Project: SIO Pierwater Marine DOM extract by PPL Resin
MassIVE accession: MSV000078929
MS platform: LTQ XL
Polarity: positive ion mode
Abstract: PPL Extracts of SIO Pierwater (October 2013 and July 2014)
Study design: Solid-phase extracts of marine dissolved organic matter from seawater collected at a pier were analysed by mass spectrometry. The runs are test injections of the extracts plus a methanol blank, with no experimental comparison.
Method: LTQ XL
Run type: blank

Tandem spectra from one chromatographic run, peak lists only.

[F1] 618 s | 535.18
WEAK (≤ 10 %) at m/z 472.3787, 471.2628, 518.3469, 504.5849, 498.5163, 363.1450, 417.3278, 474.2838, 391.3882, 513.5187, 419.2766, 361.3388, 489.2433, 311.1090, 405.4484, 347.2404, 349.3008, 433.3658, 403.3297, 321.3948, 519.0266.
MEDIUM (10–50 %) at m/z 491.3660, 502.3000, 459.2310, 461.0657, 490.7521, 407.3286, 516.3526, 475.3491, 477.2465, 473.3238, 447.4914, 505.4973, 499.4208.
STRONG (> 50 %) at m/z 503.2667, 517.2679.

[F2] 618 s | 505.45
WEAK (≤ 10 %) at m/z 455.3761, 359.2584, 417.1956, 432.4738, 373.3273, 475.5053, 477.2955, 378.1743, 345.1829, 444.4417, 447.3611, 405.3175, 367.2996, 489.4005, 390.4154, 401.1657, 293.2579, 430.2300, 379.3309, 391.2884, 470.3024.
MEDIUM (10–50 %) at m/z 377.3040, 429.1550, 445.1992, 474.3351, 431.3480, 443.3954, 446.4553, 462.4545, 488.3927, 469.3236, 235.0212, 441.0752.
STRONG (> 50 %) at m/z 473.1810, 487.3128, 461.3145.

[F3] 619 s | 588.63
WEAK (≤ 10 %) at m/z 431.4809, 514.8851, 363.3660, 460.9183, 530.3726, 580.5365, 415.2942, 549.7645.
MEDIUM (10–50 %) at m/z 545.3846, 475.4890, 529.2469, 544.4901, 362.3689, 553.2084, 493.5567, 543.8076, 528.3683, 501.5336, 461.5221, 512.0541, 552.5222, 443.2802, 376.4283, 531.4012, 539.4424, 527.3730, 500.4180, 486.7927, 513.3212, 375.3311, 460.2780, 550.6147.
STRONG (> 50 %) at m/z 570.4191, 557.2667, 556.2748, 571.3429.

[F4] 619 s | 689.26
WEAK (≤ 10 %) at m/z 625.0026, 475.3796, 457.2994, 509.3140, 371.3214, 574.7455.
MEDIUM (10–50 %) at m/z 644.5829, 670.3148, 477.2845, 658.2146, 561.4544, 630.8729, 629.3875, 569.2276, 627.5096, 613.3458, 672.5349, 653.2559, 601.4906, 667.7766, 527.3890, 297.3364, 612.6183, 628.5078, 638.4896, 659.3720, 507.2772, 673.3288, 572.9252, 650.7266, 660.7944, 600.5182.
STRONG (> 50 %) at m/z 657.3975, 671.4645, 645.4070, 656.5005.

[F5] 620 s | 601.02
WEAK (≤ 10 %) at m/z 541.4456, 584.2886, 495.4915, 565.3124, 513.3909, 576.8956, 515.3797, 505.6735, 511.1973, 471.4561, 440.2476, 537.2856, 442.2866, 581.8824, 385.3768, 550.9665, 538.4437, 448.2661, 550.3664, 591.2309.
MEDIUM (10–50 %) at m/z 583.3201, 568.3787, 582.4916, 539.3574, 556.2817, 525.1290, 563.0648, 527.4534, 529.5244, 543.4199, 413.4427, 389.1796.
STRONG (> 50 %) at m/z 473.1975, 557.3919, 569.3062, 345.3270.

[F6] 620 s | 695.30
WEAK (≤ 10 %) at m/z 679.1786, 507.4819, 481.3945, 622.4711, 626.9809, 413.2312, 551.3495, 577.5499, 685.6365, 675.4887, 668.1387, 503.3412.
MEDIUM (10–50 %) at m/z 651.3405, 676.6146, 677.3952, 618.8265, 631.6967, 659.5663, 662.5016, 656.6505, 621.5305, 633.5570, 635.3297, 483.3617, 658.7918, 599.6717, 686.3124, 575.1240, 608.4440, 567.4964, 634.4747, 437.3133, 619.5026, 609.4753, 383.4424.
STRONG (> 50 %) at m/z 663.4726.

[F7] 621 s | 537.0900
WEAK (≤ 10 %) at m/z 478.4529, 514.3566, 409.3043, 298.8849, 500.1034, 391.2053, 506.3766, 491.3516, 300.0627, 347.2183, 448.2787, 486.5021, 365.2542, 499.3779, 325.4000, 482.8461, 379.3147, 407.2360, 475.2188, 527.9916.
MEDIUM (10–50 %) at m/z 503.1210, 520.2527, 518.3142, 492.4396, 493.3229, 282.1378, 477.2899, 461.3906, 476.5345, 501.3021, 463.2593, 449.1917.
STRONG (> 50 %) at m/z 519.1567, 505.3027, 504.2441, 281.1104.

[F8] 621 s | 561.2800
WEAK (≤ 10 %) at m/z 499.4520, 474.3823, 442.8754, 447.8250, 459.3058, 417.2951, 522.8998, 513.6225, 518.4018, 358.9944, 515.3669, 490.1395, 428.8846, 455.4334, 498.7022, 456.4195, 552.2592, 481.3290, 487.2898.
MEDIUM (10–50 %) at m/z 433.1861, 525.2044, 349.1103, 501.3150, 502.9147, 484.9682, 473.4095, 511.4631, 497.4850, 544.3384, 530.3072, 550.3047, 531.3896, 347.2313.
STRONG (> 50 %) at m/z 529.2425, 543.3534, 517.2497.

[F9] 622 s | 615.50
WEAK (≤ 10 %) at m/z 556.1894, 572.2756, 423.2834, 585.5805, 497.2624, 513.4524, 503.7016, 551.3788, 580.3272, 526.6227, 545.9026, 577.2698, 425.1779, 530.1484, 409.1619, 510.2399, 533.1533, 429.2632.
MEDIUM (10–50 %) at m/z 584.3625, 598.3476, 557.0422, 413.3681, 539.2433, 553.3120, 487.2102, 512.3727, 579.4664, 555.2286, 527.6413, 542.4882, 469.3228, 403.0859, 565.3947.
STRONG (> 50 %) at m/z 583.4639, 571.1892, 597.3184.

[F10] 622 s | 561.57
WEAK (≤ 10 %) at m/z 434.4492, 531.3837, 429.4532, 345.2979, 399.3159, 499.3918, 488.2367, 458.5476, 484.5131, 523.6067, 474.4130, 489.2779, 347.2200, 471.2625, 498.7170, 472.4873, 455.2967, 526.2767, 500.4733, 349.1876, 403.3110.
MEDIUM (10–50 %) at m/z 517.3196, 530.2956, 433.2926, 544.3723, 485.3306, 518.3600, 487.4226, 501.3997, 502.3976, 525.4525, 516.6281, 473.3310, 503.2006.
STRONG (> 50 %) at m/z 529.3146, 543.2283.

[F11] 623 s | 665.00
MEDIUM (10–50 %) at m/z 621.3206, 537.4147, 648.4502, 646.4630, 575.9614, 451.2293, 452.2379, 577.4549, 628.5688, 620.5703, 655.7192, 643.5722, 569.1846, 603.3099, 591.3618, 543.2551, 606.6181, 622.2975, 602.4482, 627.1373, 587.8403, 544.9125, 605.3211, 579.2981, 459.2984, 607.2671, 549.5087, 556.6914, 505.2019, 615.3052, 601.3265, 450.3769, 629.4302.
STRONG (> 50 %) at m/z 633.5131, 647.3648, 632.5306.

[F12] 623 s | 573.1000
WEAK (≤ 10 %) at m/z 361.2330, 523.4239, 471.4230, 373.2927, 365.3557, 484.7153, 485.3973, 508.3545, 461.3026, 564.7322, 333.3762.
MEDIUM (10–50 %) at m/z 528.6970, 529.4648, 554.3585, 540.4042, 511.3264, 445.3124, 537.4603, 499.3765, 536.4015, 543.4180, 513.5436, 512.8715, 514.8187, 498.2681, 527.2929, 496.9970, 515.5308, 359.2445, 535.3989, 563.8488, 556.3698, 539.4177, 510.3536.
STRONG (> 50 %) at m/z 541.4046, 555.4151.

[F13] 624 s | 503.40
WEAK (≤ 10 %) at m/z 281.1189, 376.2961, 397.3421, 460.3293, 468.4219, 291.2065, 405.3898, 445.3357, 430.3285, 390.8374, 453.1985, 446.2909, 341.3057, 470.4591, 388.8691, 393.7848.
MEDIUM (10–50 %) at m/z 375.2742, 427.0675, 472.2967, 467.3782, 441.2425, 429.2738, 443.3357, 329.1892, 486.2707, 458.7312, 473.4325, 415.2887, 494.3330, 444.2613, 371.3212, 413.2804, 431.5084.
STRONG (> 50 %) at m/z 471.2416, 485.2292, 459.3912.

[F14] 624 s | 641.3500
WEAK (≤ 10 %) at m/z 598.4315, 552.4306, 618.7123, 553.5063, 596.4764, 537.3390, 624.2172, 451.1398, 625.9014, 550.6944, 632.7111, 582.5107, 583.3408, 385.2574, 383.0044, 595.2769, 504.7670, 369.3428, 427.3176, 507.4477, 544.2101, 495.3708.
MEDIUM (10–50 %) at m/z 623.2955, 513.3391, 564.9685, 567.4432, 625.1000, 581.2004, 579.2222, 597.3404, 605.2209, 610.5262, 479.1762, 429.3297, 603.4752.
STRONG (> 50 %) at m/z 609.3781.

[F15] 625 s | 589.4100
WEAK (≤ 10 %) at m/z 531.7029, 539.5070, 494.9338, 570.6978, 525.4119, 476.3277, 473.2013, 445.2943, 440.8597, 453.3269, 559.5330, 528.4271, 547.4929, 418.2600, 487.1749, 561.1998, 371.1726, 369.3552.
MEDIUM (10–50 %) at m/z 553.3373, 513.3113, 572.3819, 530.7022, 461.2720, 377.1440, 551.3023, 558.2294, 529.3733, 362.3588, 527.3016, 515.4633, 501.2456, 546.3870, 475.4556.
STRONG (> 50 %) at m/z 557.2966, 545.1176, 571.3832.

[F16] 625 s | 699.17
WEAK (≤ 10 %) at m/z 586.4711, 651.6174.
MEDIUM (10–50 %) at m/z 660.6946, 637.4363, 622.7360, 654.4908, 635.5268, 307.1714, 682.7931, 611.1818, 663.5504, 308.1613, 601.3346, 569.4200, 487.1630, 639.3000, 634.2805, 618.4814, 625.6724, 567.6024, 668.7869, 632.8667, 414.2224, 680.3828, 523.4009, 662.9224, 623.6107, 582.6201, 669.6519, 547.3060, 542.1222.
STRONG (> 50 %) at m/z 667.4336, 666.3976, 655.3886, 571.1539, 681.4316.

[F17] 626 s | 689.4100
WEAK (≤ 10 %) at m/z 425.0963, 586.6087, 680.6523, 667.0999, 433.2670, 558.5430, 672.3648, 629.4600, 656.4924, 515.4276, 413.3246, 548.4484, 559.6667, 654.2828, 639.4937.
MEDIUM (10–50 %) at m/z 645.4899, 644.6678, 613.1042, 653.2015, 627.3692, 658.3278, 630.6470, 673.8723, 477.4761, 601.2009, 365.3300, 670.3627, 650.5976, 527.3845, 615.4720, 616.2920, 646.3508, 561.5002, 551.4920.
STRONG (> 50 %) at m/z 657.4446, 671.4379.

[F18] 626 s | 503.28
WEAK (≤ 10 %) at m/z 475.3730, 444.5003, 460.2543, 291.2501, 329.3582, 473.2917, 487.7004, 445.4195, 417.7625, 439.2119, 273.0864, 405.3009, 303.3192, 413.2980, 409.3809, 481.8996, 431.3108, 453.2800, 299.2012, 307.3793, 337.0698, 389.2418, 193.1374.
MEDIUM (10–50 %) at m/z 427.2290, 429.2602, 467.4351, 375.3260, 443.2489, 281.1097, 441.3740, 415.2119, 472.3105, 486.3682.
STRONG (> 50 %) at m/z 471.2659, 485.2399, 459.3694.

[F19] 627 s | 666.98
WEAK (≤ 10 %) at m/z 604.5688, 629.7238, 651.1885, 516.4450, 477.3942, 657.0019, 621.5387.
MEDIUM (10–50 %) at m/z 649.4631, 634.3067, 623.3081, 539.3437, 622.3965, 606.6550, 455.3243, 607.4638, 605.4772, 650.2419, 628.5215, 637.3655, 590.5084, 578.3889, 630.9812, 475.3401, 593.4769, 538.7161, 611.3690, 658.6237, 631.6804, 591.4417, 642.4113, 573.5757, 548.9239, 581.0543, 527.5661.
STRONG (> 50 %) at m/z 635.4096, 648.5469.

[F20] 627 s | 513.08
WEAK (≤ 10 %) at m/z 476.2166, 482.2603, 485.3098, 301.3155, 483.2931, 425.4100, 299.1977, 401.1527, 463.1739, 475.1408, 459.2222, 367.2999, 355.2306, 437.3787, 381.3059, 253.1390, 397.2534, 343.3398, 496.4325, 436.6935, 411.4797, 384.2620, 424.3144.
MEDIUM (10–50 %) at m/z 469.3522, 477.3088, 494.3614, 455.0925, 439.3538, 453.2960, 468.3817, 452.4274, 451.3261, 385.3370.
STRONG (> 50 %) at m/z 481.3121, 495.3229, 480.2199.

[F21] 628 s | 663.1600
WEAK (≤ 10 %) at m/z 575.4348, 407.2694, 504.9128, 476.2448, 600.5679, 505.7296.
MEDIUM (10–50 %) at m/z 619.3734, 644.3378, 605.3868, 618.3024, 449.0338, 587.2151, 627.3903, 535.4273, 451.0837, 533.2010, 601.4139, 543.4373, 413.4020, 647.5966, 654.1243, 589.3721, 625.0893, 624.3726, 613.4588, 603.4135, 471.4602, 491.3782, 615.6110, 574.4183, 547.2419, 447.1655, 463.4302.
STRONG (> 50 %) at m/z 631.3914, 645.4931, 630.3084.

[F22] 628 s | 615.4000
WEAK (≤ 10 %) at m/z 557.3687, 499.4380, 493.1329, 533.3830, 521.4354, 580.2188, 517.1849, 474.4362, 547.0372.
MEDIUM (10–50 %) at m/z 571.0059, 487.3195, 579.3832, 598.3151, 539.0438, 541.1173, 606.6956, 483.5277, 555.4688, 551.4531, 571.6154, 553.4695, 584.3686, 577.5270, 413.3405, 529.4566, 565.2194, 599.7729, 495.2231, 552.7984, 518.3024, 509.3576, 359.4220, 587.5563, 556.3648.
STRONG (> 50 %) at m/z 583.3420, 597.2858.

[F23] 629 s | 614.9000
WEAK (≤ 10 %) at m/z 480.1843, 598.5797, 422.3689, 399.2313, 584.5421, 517.2104, 585.2806, 577.4337, 528.3072, 402.2463, 446.2091, 328.2933.
MEDIUM (10–50 %) at m/z 582.3332, 571.3370, 596.1791, 487.4742, 576.6155, 403.2942, 538.2895, 555.2746, 570.3109, 554.2732, 486.6808, 413.2177, 599.4798, 557.3036, 535.4786, 579.3947, 527.4760, 499.3620, 553.3755, 552.3438, 509.4324, 401.2307.
STRONG (> 50 %) at m/z 583.4380, 597.4002.

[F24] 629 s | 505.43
WEAK (≤ 10 %) at m/z 293.1667, 489.3416, 469.3110, 403.3241, 387.3529, 462.3564, 430.4739, 419.3763, 475.3766, 446.3180, 470.1520, 467.1645, 459.4709, 460.3801, 444.5242, 361.3636, 400.2554, 406.3423, 345.3372, 441.1885, 343.1241, 389.2548, 391.2530, 367.2734.
MEDIUM (10–50 %) at m/z 487.3122, 461.3780, 377.2529, 417.1859, 443.2498, 445.2813, 474.2694, 488.4269, 447.1341, 429.2798, 431.2479.
STRONG (> 50 %) at m/z 473.2921.

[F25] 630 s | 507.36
WEAK (≤ 10 %) at m/z 433.2893, 419.1782, 476.3518, 237.1095, 448.3486, 477.2812, 490.3473, 464.1465, 479.2902, 235.0437, 365.2469, 347.3004, 377.2254, 403.1962, 472.4267, 294.8429, 317.1057, 363.3111, 427.1913, 462.3343, 405.3889, 421.3808, 434.4100, 414.9476, 293.1329, 393.1787, 381.2003.
MEDIUM (10–50 %) at m/z 463.3025, 379.3148, 447.3051, 445.3500, 471.3203, 431.2027, 449.2212.
STRONG (> 50 %) at m/z 475.2814, 489.2986.

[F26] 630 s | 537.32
WEAK (≤ 10 %) at m/z 435.2670, 499.1440, 325.0149, 433.2681, 298.7214, 431.1545, 419.3428, 403.2867, 509.1949, 465.2132, 478.4280, 421.3802, 507.3067, 487.4188, 462.7568, 448.5308, 417.3643, 415.0427.
MEDIUM (10–50 %) at m/z 504.1002, 493.3762, 477.2673, 282.1557, 501.4547, 463.4056, 409.2436, 281.0803, 492.7397, 475.1456, 518.7250, 506.3214, 479.1527, 323.0135, 461.2791.
STRONG (> 50 %) at m/z 505.3593, 520.0930, 519.3364.

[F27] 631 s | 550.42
WEAK (≤ 10 %) at m/z 468.7296, 512.1932, 493.1827, 390.3274, 404.3964, 463.2613, 391.2421, 336.2215, 436.8890, 435.7149, 389.1574, 504.9600, 351.0292, 414.1291, 419.3762, 347.2659, 447.2838.
MEDIUM (10–50 %) at m/z 491.3284, 534.6201, 477.2226, 490.4090, 492.1170, 507.2718, 521.4703, 489.2863, 475.0865, 515.3397, 422.3772, 514.2908, 488.3061, 423.3914.
STRONG (> 50 %) at m/z 518.3845, 519.3911, 532.3821, 506.2320, 533.4407.

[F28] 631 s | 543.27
WEAK (≤ 10 %) at m/z 427.1830, 514.5405, 534.4147, 527.0279, 365.0569, 482.7609, 367.3397, 484.5132, 458.2355, 371.2401, 383.4136, 425.2535, 369.2512, 444.3898, 353.4302.
MEDIUM (10–50 %) at m/z 481.2101, 524.6021, 483.4066, 510.5811, 415.4088, 455.4352, 526.2879, 397.1906, 331.3467, 429.2568, 485.2247, 469.3613, 498.6600, 507.3832, 505.3059, 497.3683, 376.8289.
STRONG (> 50 %) at m/z 511.4084, 525.3956, 499.3270, 467.1382.

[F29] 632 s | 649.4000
WEAK (≤ 10 %) at m/z 437.2825, 640.8748, 600.4152, 519.3367, 457.4521, 529.4828, 554.5486, 531.5638, 577.5403, 598.5792, 363.2009.
MEDIUM (10–50 %) at m/z 521.3181, 573.2226, 590.6277, 632.6541, 611.0745, 589.4503, 616.7936, 613.4393, 586.9902, 561.4379, 503.8070, 436.3988, 618.2579, 581.4341, 575.4160, 603.5883, 621.4620, 591.4313, 453.2686, 517.4460, 435.1251, 413.4431.
STRONG (> 50 %) at m/z 631.3495, 617.4689, 605.1274.

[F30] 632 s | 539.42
WEAK (≤ 10 %) at m/z 441.9754, 477.1153, 327.2265, 489.3527, 506.7028, 517.3448, 478.3074, 409.2070, 437.0570, 459.2271, 504.3311, 284.1268, 282.0369, 509.5153, 407.7661, 325.0186, 496.2816, 423.1860, 494.6635, 493.5291.
MEDIUM (10–50 %) at m/z 495.3568, 463.1652, 479.2963, 411.3425, 522.3653, 508.2622, 465.1948, 503.2934, 481.4673, 480.5269, 451.6972, 524.7239, 523.0048, 505.8633.
STRONG (> 50 %) at m/z 507.3215, 521.3954.

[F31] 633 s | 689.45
WEAK (≤ 10 %) at m/z 602.1407, 552.3252, 669.3043.
MEDIUM (10–50 %) at m/z 630.5834, 672.7894, 477.2902, 653.4442, 613.1671, 658.1568, 561.3387, 627.3489, 645.6210, 517.2845, 625.3056, 629.4921, 601.0549, 475.4939, 615.4257, 343.2651, 624.6528, 659.5092, 363.3801, 527.2693, 530.7485, 651.2029, 387.3665, 347.4261, 433.1904, 499.1108, 449.5023, 509.2922, 485.3312, 388.3481.
STRONG (> 50 %) at m/z 657.1839, 671.4462, 644.9070.

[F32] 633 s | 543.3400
WEAK (≤ 10 %) at m/z 481.0029, 498.7274, 331.2682, 455.2900, 479.3082, 413.2216, 482.5334, 477.4730, 453.3911, 501.3087, 513.4102, 500.3372, 441.3002, 508.0204, 447.6650, 444.2812, 485.3423, 516.7890, 395.2284, 527.4424, 379.2324, 416.0635, 481.8065, 463.2841.
MEDIUM (10–50 %) at m/z 483.3671, 499.4056, 507.3047, 467.2866, 415.3978, 526.3528, 505.3072, 469.3072, 484.5346, 512.2725.
STRONG (> 50 %) at m/z 511.2675, 525.2999.

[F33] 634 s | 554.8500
WEAK (≤ 10 %) at m/z 465.2682, 538.8511, 437.4783, 492.3424, 481.2750, 497.3171, 466.8022, 343.3138, 505.1571, 538.2448, 451.1241, 525.2292, 496.2957, 382.8323, 472.2763, 480.2675, 345.3896, 389.1055, 473.3031, 423.3079.
MEDIUM (10–50 %) at m/z 511.4060, 510.3506, 519.4056, 545.5235, 427.3801, 495.2497, 518.0456, 493.3757, 479.3217, 494.3492, 395.3591, 341.3438.
STRONG (> 50 %) at m/z 523.3610, 522.3589, 536.3845, 537.3322.

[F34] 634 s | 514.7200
WEAK (≤ 10 %) at m/z 454.2519, 498.4316, 469.3518, 339.3366, 452.5290, 487.3793, 420.3093, 386.3109, 476.0933, 477.4572, 395.1021, 505.9694, 442.3597, 493.3792, 440.3097, 443.3170, 343.2856.
MEDIUM (10–50 %) at m/z 496.3484, 479.2499, 387.2092, 441.3426, 470.4949, 455.2231, 484.9957, 439.1266, 453.2692, 457.3131, 478.3168, 438.1636, 429.3615, 427.3763, 408.4620.
STRONG (> 50 %) at m/z 483.2976, 497.3278, 471.3372, 482.2755.

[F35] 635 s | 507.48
WEAK (≤ 10 %) at m/z 431.2213, 391.3240, 448.3027, 380.3905, 435.3750, 293.3391, 393.3221, 446.2924, 377.4070, 381.3088, 237.1237, 477.3961, 347.1809, 295.1475, 360.8210, 421.3118, 375.3700, 469.7110, 365.4092, 399.3796, 418.4004, 457.4209, 419.4028, 427.3109, 235.0820.
MEDIUM (10–50 %) at m/z 463.2485, 447.3567, 476.3411, 445.1959, 449.1938, 490.5992, 379.1844, 471.3325, 433.4064.
STRONG (> 50 %) at m/z 475.3550, 489.4111.

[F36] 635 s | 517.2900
WEAK (≤ 10 %) at m/z 500.2982, 341.3128, 413.3408, 415.3490, 429.3286, 453.1410, 482.2667, 489.4356, 445.4401, 267.2077, 437.3456, 353.2091, 498.5845, 305.2957, 400.9716, 409.2016, 395.3577, 275.0768, 467.1746, 501.1568, 385.2534, 495.3843, 446.3432, 508.5844.
MEDIUM (10–50 %) at m/z 389.3629, 441.1585, 455.1450, 481.1859, 457.2862, 486.2816, 443.1956, 479.2847, 474.4881.
STRONG (> 50 %) at m/z 485.2366, 473.1820, 499.4096.

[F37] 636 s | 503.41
WEAK (≤ 10 %) at m/z 445.3046, 464.8998, 371.3152, 481.5775, 385.2959, 389.2523, 383.2556, 461.1922, 415.2093, 473.4896, 413.3615, 430.2784, 362.3261, 475.2172, 398.7521, 439.2563, 487.3435, 431.2823, 411.1785, 373.4453, 400.1882.
MEDIUM (10–50 %) at m/z 485.2527, 375.3461, 443.2319, 486.3327, 472.3969, 441.1755, 467.2932, 281.1145, 444.4109, 429.3988, 426.8929, 494.4198, 460.2520.
STRONG (> 50 %) at m/z 471.2556, 459.2737.

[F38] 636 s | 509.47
WEAK (≤ 10 %) at m/z 436.3507, 493.2297, 450.3787, 445.2576, 377.1402, 446.6815, 471.3920, 434.2732, 466.3359, 480.6597, 407.3536, 474.1203, 378.2703, 289.1249, 429.1277, 373.7065, 422.3185, 387.3143, 393.3563, 463.1570, 309.1169.
MEDIUM (10–50 %) at m/z 491.3831, 478.3259, 381.3503, 435.3057, 449.4502, 465.3064, 492.3868, 421.3075, 349.2763, 451.2223, 447.4167, 473.3104, 295.2340, 433.1156.
STRONG (> 50 %) at m/z 477.2394.

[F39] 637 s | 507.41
WEAK (≤ 10 %) at m/z 434.4181, 419.3162, 349.3120, 491.4461, 448.2867, 333.3650, 295.0841, 376.2464, 407.2292, 497.9775, 403.2939, 365.1072, 485.7289, 405.4850, 389.2997, 361.1923, 319.2114, 345.2467, 420.2981.
MEDIUM (10–50 %) at m/z 463.2245, 447.2674, 476.3388, 445.4186, 490.3094, 433.3729, 448.9845, 431.3895, 379.2366, 234.9933, 474.5693, 471.3528, 464.3683, 469.0712, 347.3674.
STRONG (> 50 %) at m/z 475.2106, 489.2732.

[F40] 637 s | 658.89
MEDIUM (10–50 %) at m/z 623.4929, 615.2105, 531.3632, 599.3747, 513.7045, 596.9933, 649.7811, 604.1714, 583.3187, 634.2643, 499.5362, 614.1779, 447.2921, 444.5099, 598.2474, 511.3863, 467.3546, 546.3394, 378.9978, 636.5142, 579.4958, 578.4473, 644.1306, 585.5040, 586.7243, 476.1784, 624.4734, 584.2106, 268.0362, 445.4350, 630.4780.
STRONG (> 50 %) at m/z 627.3721, 626.3387, 640.5247, 641.4514, 582.1849.
